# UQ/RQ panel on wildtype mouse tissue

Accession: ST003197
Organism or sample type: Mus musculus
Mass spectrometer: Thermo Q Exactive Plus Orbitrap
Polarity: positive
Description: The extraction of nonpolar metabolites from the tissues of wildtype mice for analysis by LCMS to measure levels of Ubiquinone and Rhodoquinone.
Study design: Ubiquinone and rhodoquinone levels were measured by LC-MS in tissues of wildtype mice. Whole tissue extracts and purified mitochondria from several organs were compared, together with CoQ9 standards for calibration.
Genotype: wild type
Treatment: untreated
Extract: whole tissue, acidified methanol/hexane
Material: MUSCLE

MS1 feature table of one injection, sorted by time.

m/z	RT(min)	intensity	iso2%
631.783	9.72	3.9e4	-
908.700	9.72	3.4e4	-
622.742	9.72	3.1e4	-
621.753	9.72	2.7e4	-
658.694	9.72	2.3e4	-
798.654	9.72	2.2e4	-
678.691	9.72	2.2e4	-
679.692	9.72	2.2e4	-
783.585	9.72	2.1e4	-
757.452	9.72	2.1e4	-
847.621	9.72	2.1e4	92
624.740	9.72	2.1e4	-
773.440	9.72	2.9e4	-
802.620	9.72	2.2e4	-
752.533	9.72	2.1e4	-
613.722	9.72	2.1e4	-
626.773	9.72	2.3e4	-
827.620	9.72	2.0e4	-
920.751	9.73	2.3e4	-
894.739	9.73	3.5e4	-
732.554	9.74	3.7e4	-
757.459	9.74	2.6e4	32
806.446	9.74	3.1e4	-
783.570	9.74	2.8e4	-
813.675	9.74	2.3e4	-
872.724	9.75	5.2e4	-
786.603	9.75	5.0e4	-
835.607	9.75	4.5e4	-
855.758	9.75	2.6e4	-
881.747	9.75	2.2e4	-
795.576	9.75	2.2e4	-
805.445	9.75	2.2e4	-
728.561	9.76	5.2e4	48
778.570	9.76	2.6e4	-
777.560	9.76	2.5e4	-
810.601	9.76	5.1e4	-
782.570	9.76	4.7e4	-
813.696	9.76	2.3e4	-
944.488	9.76	2.1e4	-
816.691	9.77	3.2e4	-
651.536	9.77	2.4e4	-
818.592	9.78	2.2e4	-
841.574	9.78	4.3e4	-
815.560	9.78	3.3e4	-
813.683	9.79	2.3e4	-
629.549	9.79	3.2e4	-
816.554	9.79	2.9e4	-
703.532	9.79	2.1e4	-
628.539	9.80	4.3e4	-
813.544	9.80	4.1e4	-
788.522	9.81	2.3e4	-
941.487	9.84	2.3e4	-
803.450	9.84	2.5e4	-
789.640	9.89	2.8e4	-
788.613	9.96	5.4e4	-
789.637	10.00	2.6e4	-
771.514	10.02	4.5e4	-
909.547	10.02	3.6e4	38
813.544	10.03	2.9e4	-
680.482	10.06	3.3e4	-
813.547	10.13	2.2e4	-
813.685	10.13	2.0e4	-
680.484	10.15	3.0e4	-
813.553	10.16	2.5e4	-
813.679	10.22	2.2e4	-
813.558	10.26	2.4e4	-
813.553	10.28	2.4e4	-
620.440	10.36	5.3e4	-
757.466	10.36	3.6e4	-
861.501	10.36	2.7e4	-
701.408	10.36	2.3e4	-
621.430	10.36	2.3e4	-
813.680	10.36	2.1e4	-
813.542	10.38	2.3e4	-
813.555	10.60	2.0e4	-
813.544	10.61	2.1e4	-
813.674	10.62	2.1e4	-
813.683	10.65	2.2e4	-
729.418	10.67	5.0e4	-
625.392	10.67	3.7e4	-
773.439	10.67	3.3e4	-
669.420	10.67	3.1e4	-
713.445	10.67	2.4e4	-
813.680	10.67	2.1e4	-
813.555	10.68	2.2e4	-
740.540	10.68	2.3e4	-
680.484	10.85	5.0e4	-
729.419	10.85	2.7e4	19
813.682	10.85	2.1e4	-
641.368	10.86	4.5e4	-
685.391	10.86	3.4e4	15
625.393	10.86	2.3e4	-
601.523	11.06	4.2e4	-
752.521	11.06	3.1e4	-
611.355	11.06	2.9e4	-
813.685	11.10	2.2e4	-
680.484	11.16	2.9e4	-
665.463	11.16	2.7e4	-
625.394	11.19	5.3e4	-
669.420	11.19	4.5e4	-
817.465	11.19	4.1e4	-
713.446	11.19	3.4e4	-
857.761	11.19	3.2e4	-
601.525	11.19	3.0e4	-
701.408	11.19	2.9e4	-
861.501	11.19	2.9e4	-
813.552	11.20	2.2e4	-
786.614	11.22	2.1e4	-
729.421	11.36	3.8e4	-
625.394	11.36	2.8e4	-
773.442	11.36	2.7e4	-
642.372	11.36	2.1e4	-
669.421	11.36	2.6e4	-
680.484	11.43	2.5e4	-
